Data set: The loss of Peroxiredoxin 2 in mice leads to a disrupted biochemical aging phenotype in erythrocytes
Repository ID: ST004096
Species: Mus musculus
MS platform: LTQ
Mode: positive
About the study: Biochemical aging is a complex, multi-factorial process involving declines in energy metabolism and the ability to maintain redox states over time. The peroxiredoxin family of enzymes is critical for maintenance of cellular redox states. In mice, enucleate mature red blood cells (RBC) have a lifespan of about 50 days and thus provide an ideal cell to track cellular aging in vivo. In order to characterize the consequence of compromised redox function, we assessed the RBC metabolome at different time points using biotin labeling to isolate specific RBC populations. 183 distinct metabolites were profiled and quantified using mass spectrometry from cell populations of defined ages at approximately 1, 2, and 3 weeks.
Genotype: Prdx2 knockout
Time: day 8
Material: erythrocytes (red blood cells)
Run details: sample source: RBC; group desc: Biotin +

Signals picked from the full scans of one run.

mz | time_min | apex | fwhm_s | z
245.1 | 2.29 | 1.8e4 | 5 | -
410.4 | 2.29 | 8.4e3 | 2 | -
328.1 | 2.31 | 1.0e4 | 2 | -
240.1 | 2.32 | 5.5e4 | 5 | 1
148.3 | 2.32 | 2.8e4 | 23 | -
300.2 | 2.33 | 2.3e4 | 2 | -
445.1 | 2.34 | 2.0e4 | 2 | -
246.1 | 2.34 | 1.5e4 | 2 | -
233.1 | 2.34 | 9.0e3 | 5 | -
224.0 | 2.36 | 2.2e4 | 43 | -
283.1 | 2.36 | 9.6e3 | 7 | -
415.2 | 2.37 | 6.8e3 | 2 | -
411.2 | 2.39 | 1.3e4 | 6 | -
259.9 | 2.39 | 1.2e4 | 20 | -
445.1 | 2.40 | 5.2e4 | 2 | 1
328.1 | 2.40 | 1.2e4 | 2 | -
137.2 | 2.41 | 2.1e4 | 4 | -
533.1 | 2.41 | 1.1e4 | 2 | 1
177.0 | 2.42 | 2.1e4 | 22 | -
445.1 | 2.45 | 4.8e4 | 2 | 1
410.3 | 2.45 | 7.6e3 | 9 | -
468.1 | 2.46 | 3.3e4 | 2 | 1
161.0 | 2.47 | 1.6e4 | 30 | -
416.2 | 2.48 | 1.1e4 | 3 | -
242.1 | 2.48 | 1.0e4 | 8 | -
259.2 | 2.48 | 7.7e3 | 10 | -
312.4 | 2.48 | 6.9e3 | 7 | -
261.1 | 2.49 | 1.9e4 | 2 | -
264.1 | 2.49 | 1.1e4 | 3 | -
305.1 | 2.49 | 7.6e3 | 4 | -
263.1 | 2.49 | 6.9e3 | 11 | -
300.1 | 2.49 | 5.2e4 | 2 | -
301.1 | 2.49 | 2.0e4 | 2 | -
411.8 | 2.49 | 1.0e4 | 12 | -
206.1 | 2.50 | 5.0e4 | 2 | -
319.2 | 2.50 | 2.3e4 | 1 | 1
200.1 | 2.50 | 2.1e4 | 18 | -
297.2 | 2.50 | 1.3e4 | 3 | -
418.4 | 2.50 | 7.7e3 | 5 | -
328.1 | 2.51 | 2.2e4 | 2 | -
160.1 | 2.51 | 1.8e4 | 9 | -
329.1 | 2.51 | 1.1e4 | 11 | -
134.2 | 2.52 | 1.2e4 | 23 | -
230.1 | 2.53 | 1.5e4 | 7 | -
474.1 | 2.54 | 6.7e4 | 2 | 1
127.2 | 2.54 | 1.7e4 | 46 | -
165.0 | 2.55 | 2.5e4 | 23 | -
411.0 | 2.56 | 1.3e4 | 11 | -
288.1 | 2.56 | 8.9e3 | 5 | -
513.1 | 2.56 | 7.8e3 | 2 | -
411.4 | 2.57 | 1.7e4 | 11 | -
226.1 | 2.57 | 9.4e3 | 17 | -
295.3 | 2.57 | 9.1e3 | 3 | -
275.0 | 2.57 | 7.8e3 | 2 | -
219.1 | 2.57 | 5.2e4 | 2 | -
227.1 | 2.57 | 4.3e4 | 2 | -
228.1 | 2.57 | 2.0e4 | 3 | -
220.1 | 2.57 | 2.0e4 | 4 | -
284.1 | 2.57 | 1.9e4 | 3 | -
103.2 | 2.57 | 1.8e4 | 31 | -
218.1 | 2.57 | 1.7e4 | 24 | -
215.1 | 2.57 | 1.7e4 | 17 | -
258.1 | 2.57 | 1.4e4 | 2 | -
250.1 | 2.57 | 1.1e4 | 3 | -
236.1 | 2.57 | 9.7e3 | 4 | -
249.1 | 2.57 | 7.5e3 | 3 | -
267.1 | 2.57 | 7.4e3 | 12 | -
289.0 | 2.57 | 6.8e3 | 4 | -
179.1 | 2.58 | 5.0e4 | 2 | -
214.0 | 2.58 | 2.3e4 | 3 | -
235.1 | 2.58 | 1.3e4 | 23 | -
255.2 | 2.58 | 1.2e4 | 27 | -
233.2 | 2.59 | 1.2e4 | 14 | -
265.1 | 2.59 | 7.3e3 | 4 | -
261.1 | 2.60 | 5.6e4 | 2 | 1
444.9 | 2.60 | 2.0e4 | 1 | 1
221.1 | 2.60 | 2.0e4 | 3 | -
337.9 | 2.60 | 1.9e4 | 2 | -
435.9 | 2.60 | 1.2e4 | 3 | -
440.2 | 2.60 | 9.2e3 | 2 | -
372.1 | 2.60 | 8.5e3 | 4 | -
298.1 | 2.60 | 7.7e3 | 10 | -
270.1 | 2.60 | 7.3e3 | 9 | -
299.8 | 2.60 | 4.6e4 | 2 | -
336.9 | 2.60 | 3.7e4 | 2 | -
358.1 | 2.60 | 3.5e4 | 3 | -
421.1 | 2.60 | 2.2e4 | 2 | -
299.0 | 2.60 | 2.1e4 | 3 | -
284.9 | 2.60 | 2.1e4 | 2 | -
302.9 | 2.60 | 1.8e4 | 2 | -
336.2 | 2.60 | 1.6e4 | 4 | -
585.9 | 2.60 | 1.6e4 | 2 | -
313.0 | 2.60 | 1.5e4 | 10 | -
584.8 | 2.60 | 1.3e4 | 3 | -
439.0 | 2.60 | 1.3e4 | 2 | -
269.1 | 2.60 | 1.1e4 | 4 | -
389.1 | 2.60 | 1.1e4 | 1 | -
303.9 | 2.60 | 1.1e4 | 4 | -
277.1 | 2.60 | 1.0e4 | 2 | -
558.0 | 2.60 | 9.4e3 | 2 | -
282.1 | 2.60 | 8.7e3 | 3 | -
448.8 | 2.60 | 8.0e3 | 2 | -
374.9 | 2.61 | 5.6e4 | 2 | -
190.1 | 2.61 | 5.1e4 | 3 | -
374.2 | 2.61 | 2.6e4 | 2 | -
573.8 | 2.61 | 2.2e4 | 2 | -
229.1 | 2.61 | 1.9e4 | 10 | -
576.9 | 2.61 | 1.1e4 | 3 | -
436.9 | 2.61 | 1.1e4 | 3 | -
354.2 | 2.61 | 1.0e4 | 8 | -
444.1 | 2.61 | 8.7e3 | 2 | -
412.1 | 2.61 | 7.7e3 | 4 | -
373.2 | 2.61 | 7.6e3 | 2 | -
355.0 | 2.61 | 6.8e3 | 3 | -
384.8 | 2.62 | 4.7e4 | 2 | -
589.8 | 2.62 | 2.0e4 | 3 | -
325.3 | 2.62 | 1.2e4 | 34 | -
314.0 | 2.62 | 1.1e4 | 7 | -
440.9 | 2.62 | 8.1e3 | 4 | -
591.0 | 2.62 | 5.8e4 | 2 | 1
223.0 | 2.62 | 5.0e4 | 3 | -
623.0 | 2.62 | 3.6e4 | 2 | -
605.2 | 2.62 | 3.5e4 | 3 | -
614.8 | 2.62 | 2.9e4 | 2 | 1
384.1 | 2.62 | 2.2e4 | 3 | -
319.0 | 2.62 | 1.8e4 | 3 | -
640.6 | 2.62 | 1.8e4 | 2 | 1
611.0 | 2.62 | 1.5e4 | 2 | 1
451.7 | 2.62 | 1.2e4 | 3 | -
405.0 | 2.62 | 1.2e4 | 2 | -
774.3 | 2.62 | 1.0e4 | 2 | -
409.1 | 2.62 | 9.0e3 | 10 | -
407.2 | 2.62 | 8.7e3 | 5 | -
245.0 | 2.63 | 4.6e4 | 2 | -
206.1 | 2.63 | 4.6e4 | 3 | -
316.0 | 2.63 | 4.4e4 | 3 | 1
406.7 | 2.63 | 4.2e4 | 2 | 1
608.9 | 2.63 | 4.0e4 | 2 | 1
433.1 | 2.63 | 2.8e4 | 2 | 1
453.6 | 2.63 | 2.8e4 | 2 | -
452.8 | 2.63 | 2.7e4 | 2 | -
422.1 | 2.63 | 2.7e4 | 2 | -
216.2 | 2.63 | 2.5e4 | 3 | -
460.1 | 2.63 | 2.5e4 | 2 | 1
616.6 | 2.63 | 2.2e4 | 2 | -
431.2 | 2.63 | 2.0e4 | 2 | 1
423.2 | 2.63 | 2.0e4 | 2 | 1
413.0 | 2.63 | 1.9e4 | 2 | -
454.5 | 2.63 | 1.5e4 | 2 | -
414.2 | 2.63 | 1.5e4 | 2 | 1
666.3 | 2.63 | 1.2e4 | 3 | 1
319.6 | 2.63 | 9.0e3 | 3 | -
382.2 | 2.63 | 7.6e3 | 4 | -
441.9 | 2.63 | 7.1e3 | 4 | -
364.0 | 2.63 | 6.9e3 | 4 | -
200.4 | 2.64 | 4.6e4 | 3 | -
300.7 | 2.64 | 3.1e4 | 2 | -
301.9 | 2.64 | 3.1e4 | 3 | -
287.0 | 2.64 | 1.5e4 | 4 | -
454.9 | 2.64 | 1.4e4 | 2 | -
250.1 | 2.64 | 1.3e4 | 4 | -
314.9 | 2.64 | 1.3e4 | 3 | -
600.6 | 2.64 | 9.1e3 | 4 | -
603.9 | 2.64 | 8.7e3 | 2 | -
183.1 | 2.64 | 2.8e4 | 26 | -
286.1 | 2.64 | 1.5e4 | 9 | -
307.2 | 2.64 | 1.0e4 | 4 | -
293.1 | 2.64 | 1.0e4 | 3 | -
410.2 | 2.64 | 9.0e3 | 5 | -
254.2 | 2.64 | 6.9e3 | 4 | -
353.0 | 2.64 | 6.9e3 | 2 | -
234.0 | 2.65 | 3.9e4 | 6 | -
479.2 | 2.65 | 1.3e4 | 3 | 1
267.1 | 2.65 | 8.1e3 | 7 | -
328.5 | 2.65 | 7.5e3 | 2 | -
180.2 | 2.66 | 5.8e4 | 7 | -
394.4 | 2.66 | 5.2e4 | 17 | -
192.1 | 2.66 | 1.8e4 | 5 | -
140.2 | 2.66 | 1.8e4 | 2 | -
221.1 | 2.66 | 8.6e3 | 5 | -
318.3 | 2.66 | 7.9e3 | 3 | -
129.2 | 2.66 | 2.8e4 | 6 | -
160.2 | 2.66 | 1.4e4 | 6 | -
233.2 | 2.66 | 1.2e4 | 5 | -
295.1 | 2.66 | 8.5e3 | 6 | -
273.1 | 2.66 | 8.5e3 | 8 | -
281.1 | 2.66 | 7.0e3 | 29 | -
164.0 | 2.67 | 2.9e4 | 6 | -
165.0 | 2.67 | 2.2e4 | 6 | -
268.1 | 2.67 | 1.6e4 | 3 | -
237.1 | 2.67 | 7.0e3 | 7 | -
252.1 | 2.67 | 6.8e3 | 5 | -
178.1 | 2.68 | 1.7e4 | 6 | -
401.3 | 2.68 | 8.8e3 | 18 | -
243.1 | 2.68 | 8.2e3 | 10 | -
344.1 | 2.68 | 6.5e4 | 2 | 1
404.2 | 2.68 | 8.5e3 | 2 | -
403.3 | 2.68 | 7.4e3 | 2 | -
363.2 | 2.69 | 1.7e4 | 2 | 1
256.2 | 2.69 | 1.3e4 | 7 | -
